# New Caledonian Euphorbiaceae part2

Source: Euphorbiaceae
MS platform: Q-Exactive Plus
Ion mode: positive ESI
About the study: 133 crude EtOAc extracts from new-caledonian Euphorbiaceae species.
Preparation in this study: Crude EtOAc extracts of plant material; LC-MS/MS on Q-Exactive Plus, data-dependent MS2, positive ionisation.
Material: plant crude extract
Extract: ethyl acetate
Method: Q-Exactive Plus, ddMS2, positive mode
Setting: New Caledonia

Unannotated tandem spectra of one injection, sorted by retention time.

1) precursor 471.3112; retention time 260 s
# large (> 25 %)
69.0342 69.0705 81.0705 93.0704 95.0862 107.0862 109.1016 119.0860 121.1014 123.1170 133.1014 135.0808 135.1170 145.1015 147.1170 149.1326 159.1171 161.1326 163.1119 171.1172 173.1332 175.1121 175.1480 185.1321 187.1124 187.1482 189.1274 199.1488 201.1645 203.1440 231.1379 339.2328 393.2778 425.3047 453.2956 471.3075

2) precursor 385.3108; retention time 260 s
# large (> 25 %)
81.0705 93.0704 95.0860 105.0703 107.0859 109.1016 119.0859 121.1015 123.1171 133.1014 135.1170 145.1013 147.1170 149.1327 159.1170 163.1119 177.1275 191.1795
# small (≤ 25 %)
69.0705 91.0547 107.0495 121.0652 131.0858 136.1203 137.0962 149.0963 161.0963 161.1326 163.1483 164.1153 175.1119 189.1638 192.1831 203.1795 367.2999 368.3030

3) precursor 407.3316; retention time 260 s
# large (> 25 %)
69.0706 81.0705 93.0704 95.0860 97.0653 105.0704 107.0859 109.1016 119.0859 121.1015 123.1171 133.1014 135.1170 145.1014 147.1168 149.1327 159.1170 161.1327 163.1484 173.1325 175.1484 185.1326 187.1481 189.1638 199.1482 201.1642 203.1799 407.3317
# small (≤ 25 %)
63.9918 83.0861 131.0857 137.1326 157.1014 171.1169 197.1325 213.1637

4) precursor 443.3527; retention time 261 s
# large (> 25 %)
63.9846 63.9884 81.0706 93.0704 95.0861 105.0705 107.0862 109.1018 119.0859 121.1016 123.1172 133.1011 135.1171 137.1328 145.1013 147.1174 149.1328 159.1168 161.1333 163.1119 163.1484 173.1325 175.1485 177.1281 185.1328 189.1643 191.1796 203.1799 221.1540 235.1696 425.3419 443.3534
# small (≤ 25 %)
171.1172 187.1485 367.2990 385.3130

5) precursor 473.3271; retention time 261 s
# large (> 25 %)
64.0185 81.0705 93.0704 95.0498 95.0861 107.0860 109.1017 119.0860 121.1015 123.1170 133.1015 135.0810 135.1171 145.1016 147.1171 149.1328 151.0754 159.1170 161.1331 165.0916 171.1169 173.1328 175.1479 185.1330 187.1486 193.1231 233.1553 419.2939 437.3054 455.3137 473.3280
# small (≤ 25 %)
105.0703 149.0963 175.1121 189.1646 191.1797

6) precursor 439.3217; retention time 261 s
# large (> 25 %)
95.0861 145.1014 157.1014 159.1171 161.1328 199.1484 217.1590
# small (≤ 25 %)
69.0706 81.0705 93.0705 105.0703 107.0860 109.1016 119.0859 121.1015 123.1172 131.0859 133.1015 135.1172 143.0858 147.1171 149.1329 163.1486 171.1171 173.1328 175.1486 185.1327 187.1485 189.1641 191.1796 197.1327 201.1640 213.1640 218.1625 219.1383 231.1742

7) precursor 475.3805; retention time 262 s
# large (> 25 %)
64.0231 69.0707 81.0704 93.0704 95.0496 95.0862 105.0706 107.0862 109.1015 119.0856 121.1015 123.1168 133.1013 135.1174 145.1014 147.1168 159.1172 161.1329 163.1482 173.1328 185.1328 187.1481 189.1649 201.1641
# small (≤ 25 %)
64.0194 97.0652 123.0809 135.0804 149.1328 151.1120 171.1173 174.1362 175.1490 177.1644 183.1174 438.3082

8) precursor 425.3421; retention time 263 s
# large (> 25 %)
81.0704 93.0702 95.0860 105.0702 107.0858 109.1014 119.0857 121.1014 123.0805 123.1169 131.0856 133.1013 135.1169 137.0597 137.0961 137.1324 145.1013 147.1168 149.1325 159.1169 161.1327 173.1327 175.1483 187.1483 189.1636 205.1225 291.1950
# small (≤ 25 %)
67.0549 83.0862 135.0806 157.1010 171.1167 185.1329 199.1484 201.1642 203.1424

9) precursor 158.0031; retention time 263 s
# large (> 25 %)
97.0080 106.9923 125.0027
# small (≤ 25 %)
55.9351 64.0913 72.9377 74.9381 76.9336 78.9976 88.9690 90.9482 102.0917 107.9507 114.9720 115.9644 117.9598 128.9509 130.0082 133.9748 135.9455 142.0777 146.9615 153.9558

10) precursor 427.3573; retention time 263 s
# large (> 25 %)
95.0860 161.1325 175.1482
# small (≤ 25 %)
69.0706 81.0704 83.0861 93.0703 105.0703 107.0859 109.1015 119.0857 121.1015 123.1169 131.0856 133.1012 135.1169 137.1323 145.1014 147.1169 149.1325 157.1006 159.1170 162.1361 163.1480 173.1329 177.1633 185.1326 187.1483 189.1638 191.1793 199.1479 201.1635 203.1796 205.1586 215.1793 383.3307

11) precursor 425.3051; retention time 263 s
# large (> 25 %)
64.0679 67.0548 81.0704 93.0704 95.0860 105.0702 107.0859 109.1015 119.0857 121.1014 123.0806 123.1168 133.1013 135.0805 135.1170 137.0962 145.1012 147.1169 149.1325 159.1169 161.1325 173.1324 175.1479 185.1324 187.1480 189.1638 203.1427 205.1223 291.1953
# small (≤ 25 %)
131.0857 137.1325 163.1481 171.1169 175.1118 177.1273 201.1640

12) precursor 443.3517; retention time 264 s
# large (> 25 %)
81.0705 93.0703 95.0860 105.0703 107.0859 109.1015 119.0858 121.1015 123.1171 133.1015 135.1171 137.1326 145.1012 147.1171 149.1328 159.1170 161.1328 173.1326 175.1481 187.1485 205.1591
# small (≤ 25 %)
69.0705 83.0861 131.0858 157.1015 163.1118 163.1481 177.1276 177.1633 185.1327 189.1639 191.1426 191.1798 199.1483 205.1236 219.1741

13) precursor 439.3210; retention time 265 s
# large (> 25 %)
63.9918 69.0706 81.0705 83.0862 93.0704 95.0860 105.0703 107.0859 109.1015 119.0858 121.1015 123.1172 131.0857 133.1014 135.0808 135.1168 143.0853 145.1014 147.1169 149.1327 157.1012 159.1170 161.1328 171.1165 173.1327 175.1486 185.1323 187.1485 189.1637 199.1483 201.1644 203.1431 213.1636 217.1588
# small (≤ 25 %)
97.0652 189.1274

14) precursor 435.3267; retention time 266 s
# large (> 25 %)
69.0707 81.0706 93.0706 95.0861 105.0705 107.0861 109.1017 119.0861 121.1016 123.1169 131.0861 133.1015 135.0810 135.1172 143.0857 145.1016 147.1173 157.1016 159.1171 161.1328 171.1172 173.1329 175.1481 183.1168 185.1330 187.1485 189.1639 197.1329 199.1485 201.1644 211.1486 213.1646 223.1488 225.1648 227.1791 435.3277

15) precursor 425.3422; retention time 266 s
# large (> 25 %)
81.0705 93.0704 95.0861 105.0703 107.0861 109.1016 119.0859 121.1016 133.1014 135.1171 145.1014 147.1170 149.1327 157.1010 159.1171 161.1326 173.1328 175.1483 185.1327 187.1485 189.1640 191.1797 199.1483 203.1432 217.1592
# small (≤ 25 %)
69.0704 123.1172 131.0856 163.1487 171.1172 189.1276 191.1433 201.1639 203.1791 215.1433 217.1949

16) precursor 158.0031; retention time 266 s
# large (> 25 %)
97.0081 106.9924 125.0028
# small (≤ 25 %)
55.9352 72.9378 74.9382 76.9336 78.9976 90.9482 92.9486 102.0918 107.9510 115.9644 117.9598 128.9510 130.0081 133.9747 135.9455 142.0781 146.9614 153.9559

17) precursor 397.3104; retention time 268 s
# large (> 25 %)
69.0705 81.0705 93.0703 95.0859 105.0703 107.0858 109.1015 119.0857 121.1014 123.1171 131.0857 133.1013 135.1169 145.1012 147.1167 149.1324 157.1014 159.1169 161.1327 163.1487 171.1171 173.1325 175.1488 185.1327 187.1481 189.1637 199.1481 201.1636 213.1638 215.1792 227.1794 229.1949 397.3105
# small (≤ 25 %)
85.0654 228.1872 255.2110

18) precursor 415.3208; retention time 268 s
# large (> 25 %)
81.0705 93.0702 95.0859 105.0702 107.0859 109.1016 119.0855 121.1015 123.1168 131.0856 133.1013 135.1168 137.1325 145.1014 147.1169 149.1320 159.1168 161.1327 173.1324 185.1323 187.1483 189.1637 199.1484 201.1635 213.1642
# small (≤ 25 %)
66.0104 67.0548 69.0706 109.0652 157.1015 171.1171 175.1481 177.1634 215.1787 227.1796 229.1948

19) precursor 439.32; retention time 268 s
# large (> 25 %)
64.0938 69.0706 81.0705 83.0863 93.0705 95.0860 97.0653 97.1016 105.0706 107.0859 109.1016 119.0859 121.1014 123.1172 131.0856 133.1014 135.1170 145.1012 147.1171 149.0961 149.1331 157.1013 159.1172 161.1326 171.1174 173.1330 175.1483 183.1171 185.1329 187.1480 189.1646 199.1483 201.1646 217.1588
# small (≤ 25 %)
135.0807 439.3223

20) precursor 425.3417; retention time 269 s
# large (> 25 %)
64.0694 69.0705 81.0705 93.0704 95.0860 105.0703 107.0859 109.1016 119.0859 121.1014 123.1172 131.0855 133.1014 135.0808 135.1170 137.1327 145.1013 147.1169 149.1325 157.1013 159.1171 161.1329 163.1122 171.1168 173.1328 175.1119 175.1482 177.1278 185.1328 187.1482 189.1278 189.1638 199.1485 201.1642 203.1432 205.1227

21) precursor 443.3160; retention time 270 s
# large (> 25 %)
64.0262 81.0705 95.0861 107.0859 109.1016 119.0858 121.1014 123.1170 133.1013 135.1172 137.1326 145.1014 147.1169 159.1170 161.1329 173.1329 205.1224
# small (≤ 25 %)
55.0550 69.0706 83.0860 93.0702 97.1016 99.0442 105.0701 149.0965 149.1332 163.1120 171.1171 175.1115 175.1481 187.1478 189.1272 189.1636 191.1797 201.1638 217.1223

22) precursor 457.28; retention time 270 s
# large (> 25 %)
457.2773
# small (≤ 25 %)
69.0705 81.0704 83.0860 93.0704 95.0862 97.1017 105.0701 107.0860 109.1018 119.0859 121.1017 123.1170 125.0967 131.0858 133.1011 135.1170 145.1015 147.1171 149.0963 149.1322 157.1016 159.1173 161.1326 163.1120 163.1481 171.1176 173.1329 175.1123 175.1485 177.1638 185.1330 187.1489 189.1641 203.1795 397.3094

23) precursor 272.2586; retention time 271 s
# large (> 25 %)
58.0659 104.0710 272.2585
# small (≤ 25 %)
57.0706 71.0862 85.1018 102.0553

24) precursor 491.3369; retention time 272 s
# large (> 25 %)
95.0860 99.0445 107.0860 109.1014 121.1013 135.1171 137.0962 147.1168 159.1171 161.1326 165.0912 165.1275 173.1323 193.1223 219.1376 397.2735
# small (≤ 25 %)
59.0499 81.0705 105.0704 109.0653 117.0547 119.0859 123.1171 133.1015 145.1016 149.1326 151.0757 171.1171 175.1487 183.1018 187.1484 207.1382 227.1794 233.1544 437.3043 491.3360

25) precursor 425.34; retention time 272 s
# large (> 25 %)
69.0704 81.0704 93.0703 95.0860 105.0702 107.0858 109.1015 119.0858 121.1014 123.1170 133.1013 135.1170 137.1326 145.1012 147.1169 149.1326 159.1170 161.1327 163.1482 173.1326 175.1484 187.1482 189.1639 201.1643
# small (≤ 25 %)
83.0859 97.1016 131.0856 157.1011 163.1120 171.1169 177.1640 185.1329 191.1797 199.1485 203.1431 203.1793

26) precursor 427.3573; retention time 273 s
# large (> 25 %)
95.0859 135.1169 205.1587 409.3463 427.3574
# small (≤ 25 %)
69.0706 81.0704 93.0704 97.0652 105.0701 107.0858 109.1015 119.0857 121.1014 123.1170 133.1013 137.1323 145.1012 147.1169 149.1326 159.1168 161.1325 163.1481 173.1324 175.1481 177.1636 179.1432 187.1484 189.1636 191.1795 201.1636 203.1793 206.1618 217.1593 219.1744 273.2212

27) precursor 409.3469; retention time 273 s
# large (> 25 %)
69.0706 81.0704 93.0703 95.0860 107.0859 109.1016 119.0859 121.1015 123.1170 133.1014 135.1170 137.1324 145.1014 147.1169 149.1328 159.1170 161.1326 163.1482 175.1484 187.1483 189.1637
# small (≤ 25 %)
64.0331 83.0861 105.0702 171.1171 173.1330 177.1639 179.1434 191.1794 201.1637 203.1795 205.1583 213.1632 215.1792 217.1951 409.3469

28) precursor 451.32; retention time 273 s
# large (> 25 %)
69.0705 81.0704 93.0703 95.0860 105.0702 107.0859 109.1015 119.0857 121.1013 123.1171 131.0857 133.1013 135.0805 135.1168 145.1010 147.1169 149.0963 157.1015 159.1168 161.0963 161.1328 163.1480 169.1014 171.1174 173.1326 183.1170 185.1328 187.1476 189.1641 197.1328 199.1488 201.1272 201.1644 203.1430 213.1632 215.1426

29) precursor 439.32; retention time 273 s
# large (> 25 %)
69.0706 81.0705 83.0860 93.0704 95.0860 97.1019 105.0703 107.0859 109.1016 119.0858 121.1015 123.1176 131.0859 133.1014 135.0807 135.1169 145.1014 147.1169 149.1326 157.1013 159.1169 161.0961 161.1329 171.1170 173.1328 175.1483 177.1273 185.1329 187.1481 189.1282 189.1637 199.1484 201.1274 201.1640 203.1427 439.3247

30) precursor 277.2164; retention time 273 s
# large (> 25 %)
67.0549 69.0706 79.0548 81.0704 93.0704 95.0860 107.0859 109.1015 121.1014 133.1014 135.1169 149.1327 277.2163
# small (≤ 25 %)
55.0185 55.0550 71.0498 83.0495 83.0861 91.0548 97.0652 97.1017 105.0703 111.0807 119.0858 123.1170 131.0857 137.0963 145.1013 147.1169 151.1118 157.1015 159.1171 161.1322 163.1479 171.1167 259.2052

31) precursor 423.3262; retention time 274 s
# large (> 25 %)
69.0706 81.0704 93.0704 95.0861 99.0809 105.0704 107.0861 109.1017 119.0858 121.1015 123.1173 131.0864 133.1013 135.0804 135.1171 143.0860 145.1013 147.1170 149.1329 157.1016 159.1170 161.1324 163.1483 171.1172 173.1328 175.1484 185.1324 187.1483 189.1636 199.1484 201.1642 203.1429 205.1588 213.1638 405.3161 423.3285

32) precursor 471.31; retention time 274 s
# large (> 25 %)
69.0705 81.0704 93.0705 95.0496 95.0860 105.0703 107.0858 109.1015 119.0858 121.1014 123.1170 131.0855 133.1014 135.0807 135.1171 145.1013 147.1167 149.0963 149.1327 157.1015 159.1169 161.0965 161.1326 163.1116 163.1482 171.1164 173.1327 175.1488 185.1327 187.1123 187.1481 189.1276 189.1637 199.1480 201.1642 205.1586

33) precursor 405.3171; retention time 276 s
# large (> 25 %)
69.0706 81.0706 93.0704 95.0862 105.0706 107.0860 109.1018 119.0860 121.1016 123.1171 131.0859 133.1015 135.1171 145.1016 147.1172 157.1012 159.1172 161.1328 171.1172 173.1328 175.1485 183.1169 185.1330 187.1485 189.1640 197.1327 199.1486 201.1642 211.1488 213.1639 405.3164
# small (≤ 25 %)
143.0860 149.1330 163.1482 227.1794 387.3044

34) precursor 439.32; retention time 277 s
# large (> 25 %)
69.0707 81.0706 83.0862 93.0704 95.0863 105.0704 107.0860 109.1017 119.0860 121.1016 123.1172 133.1014 135.0811 135.1171 145.1015 147.1172 149.1330 157.1016 159.1172 161.1329 163.1123 171.1173 173.1330 175.1123 175.1486 185.1325 187.1484 189.1643 191.1800 199.1483 200.1524 201.1641 203.1430 439.3195
# small (≤ 25 %)
131.0856 217.1590

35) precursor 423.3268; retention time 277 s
# large (> 25 %)
64.0261 69.0706 81.0704 93.0702 95.0860 105.0702 107.0859 109.1015 119.0858 121.1014 123.1172 131.0855 133.1013 135.0804 135.1169 143.0857 145.1012 147.1169 149.1325 157.1014 159.1169 161.1323 163.1115 171.1169 173.1324 175.1480 185.1326 187.1482 189.1635 199.1483 201.1638 203.1437 205.1591 213.1639 405.3147 423.3260

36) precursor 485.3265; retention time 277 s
# large (> 25 %)
81.0704 83.0859 93.0703 95.0859 105.0701 107.0858 109.1014 119.0858 121.1012 123.1169 131.0856 133.1015 135.1171 137.0963 145.1011 147.1170 149.0958 149.1326 157.1011 159.1171 161.1322 171.1168 173.1327 175.1120 175.1484 185.1325 187.1478 189.1636 201.1275 201.1638 205.1590 215.1436 229.1220 233.1540 467.3191 485.3335

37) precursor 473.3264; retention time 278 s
# large (> 25 %)
81.0706 83.0863 93.0706 95.0497 95.0862 107.0861 109.1017 119.0859 121.1017 123.1173 133.1017 135.1172 137.0965 145.1017 147.1170 149.1328 159.1171 161.1328 173.1330 175.1494 185.1332 187.1491 189.1641
# small (≤ 25 %)
69.0707 105.0704 137.1328 149.0967 157.1016 163.1483 171.1173 177.1637 189.1279 191.1803 199.1482 201.1643 203.1797

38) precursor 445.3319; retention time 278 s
# large (> 25 %)
81.0705 95.0861 105.0705 107.0859 109.1017 119.0861 121.1015 133.1015 135.1168 145.1014 147.1169 149.1329 159.1172 161.1326 163.1120 171.1174 173.1328 185.1327 187.1487 189.1282 189.1639 203.1432 205.1595
# small (≤ 25 %)
85.0656 99.0446 123.1174 131.0859 137.1326 143.0863 157.1013 163.1485 175.1120 177.1275 201.1639 205.1223 219.1751

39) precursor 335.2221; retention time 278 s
# large (> 25 %)
89.0604 109.1017 145.1014 201.1641
# small (≤ 25 %)
67.0547 69.0704 71.0498 79.0549 81.0705 83.0857 93.0705 95.0862 105.0704 107.0861 119.0860 120.0899 121.1018 131.0857 133.1014 139.1121 143.0858 147.1175 159.1170 173.1328 177.0906 183.1172 185.1328 197.1332 199.1486 202.1676 244.8793 271.2048

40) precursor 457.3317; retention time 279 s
# large (> 25 %)
69.0707 81.0706 93.0706 95.0862 97.0656 105.0705 107.0861 109.1017 119.0859 121.1016 123.1173 131.0857 133.1016 135.1171 145.1015 147.1170 149.0964 149.1324 157.1022 159.1173 161.1330 163.1483 171.1167 173.1328 175.1485 185.1328 187.1484 189.1643 191.1434 191.1796 199.1484 201.1645
# small (≤ 25 %)
95.0498 177.1278 177.1640 213.1636
